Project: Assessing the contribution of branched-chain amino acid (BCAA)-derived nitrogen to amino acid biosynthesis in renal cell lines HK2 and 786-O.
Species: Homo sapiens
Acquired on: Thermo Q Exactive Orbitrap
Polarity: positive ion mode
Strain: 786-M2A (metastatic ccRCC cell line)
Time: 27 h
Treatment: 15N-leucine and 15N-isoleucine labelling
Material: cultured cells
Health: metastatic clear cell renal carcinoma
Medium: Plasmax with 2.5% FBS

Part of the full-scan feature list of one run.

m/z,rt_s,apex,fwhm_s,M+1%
603.065,422,6.1e5,21,31
98.984,422,4.9e5,19,-
611.053,422,3.0e5,23,-
506.008,422,2.2e5,6,-
601.067,422,2.0e5,4,-
471.555,422,2.0e5,4,-
79.673,422,1.6e5,29,-
162.054,423,9.9e5,11,-
114.066,423,2.0e5,13,-
716.023,424,6.2e5,43,-
198.010,424,5.5e5,41,-
162.076,425,5.1e5,10,-
223.107,425,3.6e5,14,-
138.066,425,1.0e5,26,-
119.049,427,1.0e6,11,-
162.145,427,4.9e5,12,-
118.086,427,4.9e5,10,-
163.093,427,4.3e5,23,-
118.065,427,3.2e5,11,-
390.988,427,2.8e5,10,-
121.064,427,1.9e5,11,-
147.044,428,1.2e6,11,-
203.052,428,1.1e6,6,-
333.030,428,7.3e5,6,-
195.122,428,3.6e5,13,-
191.110,428,3.2e5,6,-
189.123,428,2.0e5,8,-
540.447,428,1.1e5,12,-
98.984,429,5.5e5,8,-
226.044,429,5.0e5,18,-
313.175,429,3.9e5,6,-
316.284,430,3.2e5,5,-
232.190,430,2.9e5,10,-
144.065,430,1.4e5,16,-
91.054,430,1.2e5,15,-
91.988,430,1.1e5,29,-
240.142,432,7.9e5,18,-
123.055,432,4.7e5,9,-
103.039,433,9.7e5,15,-
144.982,433,6.9e5,13,-
424.361,433,3.0e5,4,-
79.021,433,1.8e5,11,-
408.367,433,1.5e5,12,-
97.039,434,1.1e5,26,-
85.027,435,1.6e5,17,-
165.120,437,7.5e5,22,-
151.096,438,3.6e5,136,-
253.179,438,3.2e5,6,-
160.133,438,2.9e5,27,-
98.984,441,6.8e5,10,-
136.112,441,4.2e5,18,-
193.143,442,4.6e5,134,-
139.017,443,3.9e5,17,-
118.071,443,2.0e5,11,-
89.071,444,2.8e5,99,-
207.159,444,2.6e5,114,-
350.326,444,2.3e5,9,-
424.362,446,2.5e5,116,-
114.055,446,1.1e5,4,-
132.065,447,1.7e5,9,-
172.096,448,3.6e5,131,-
239.148,448,2.2e5,120,-
125.090,450,2.1e5,111,-
198.112,450,1.5e5,10,-
101.107,450,1.4e5,6,-
163.137,450,1.3e5,9,-
261.120,451,1.1e6,121,13
288.224,451,4.1e5,124,-
147.120,451,2.2e5,14,-
468.388,451,1.9e5,115,-
262.143,451,1.9e5,107,-
512.414,451,1.7e5,112,-
87.044,451,1.6e5,107,-
97.039,451,1.5e5,14,-
327.157,451,1.2e5,13,-
116.066,451,9.1e4,6,-
570.456,452,2.0e5,93,-
556.440,452,1.5e5,70,-
270.180,452,1.3e5,42,-
391.283,454,3.8e5,143,-
537.164,454,2.7e5,92,46
250.987,454,1.7e5,5,-
166.143,454,1.1e5,15,-
162.076,454,1.0e5,10,-
199.180,454,9.3e4,9,-
111.117,455,1.0e6,44,-
117.074,455,8.8e5,9,-
204.086,455,3.6e5,15,-
298.096,455,2.3e5,59,-
82.052,455,1.7e5,108,-
242.157,455,1.7e5,84,-
289.256,455,1.6e5,102,-
144.065,455,9.8e4,4,-
98.984,456,6.9e5,18,-
279.158,456,4.1e5,119,-
156.138,456,3.8e5,124,-
610.182,456,1.9e5,115,-
128.107,456,1.8e5,103,-
496.419,456,1.4e5,107,-
366.132,456,1.0e5,14,-
